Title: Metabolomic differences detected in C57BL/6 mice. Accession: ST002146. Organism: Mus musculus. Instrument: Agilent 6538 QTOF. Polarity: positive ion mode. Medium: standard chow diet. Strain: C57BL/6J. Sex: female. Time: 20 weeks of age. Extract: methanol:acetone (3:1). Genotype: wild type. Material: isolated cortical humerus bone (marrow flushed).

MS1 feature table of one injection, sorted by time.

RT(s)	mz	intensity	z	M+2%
55	326.373	5.6e3	-	-
55	430.382	5.3e3	-	-
55	711.386	2.3e3	-	-
56	242.277	3.5e3	-	-
56	865.404	2.1e3	-	-
58	486.279	3.5e3	-	-
60	179.140	7.9e3	-	-
60	274.271	7.8e3	-	-
60	526.426	7.3e3	-	-
60	573.432	7.3e3	-	-
60	104.058	7.0e3	-	-
60	296.181	6.9e3	-	-
60	295.111	6.7e3	-	-
60	214.248	6.4e3	-	-
60	359.229	6.1e3	-	-
60	611.366	5.9e3	-	-
60	936.359	5.8e3	-	-
60	440.352	5.6e3	-	-
60	212.140	5.4e3	-	-
60	277.210	5.4e3	-	-
60	369.379	4.9e3	-	-
60	403.227	4.8e3	-	-
60	399.305	4.7e3	-	-
60	105.068	4.4e3	-	-
60	129.051	3.9e3	-	-
60	795.532	3.6e3	-	-
62	128.140	7.5e3	-	-
62	707.477	7.4e3	-	-
62	240.176	5.1e3	-	-
62	203.001	4.9e3	-	-
62	873.369	4.2e3	-	-
62	391.153	4.2e3	-	-
62	226.152	3.9e3	-	-
62	987.360	3.2e3	-	-
63	868.363	5.8e3	-	-
63	520.498	5.2e3	-	-
63	456.361	5.0e3	-	-
63	655.394	4.3e3	-	-
63	522.165	2.7e3	-	-
63	502.276	2.5e3	-	-
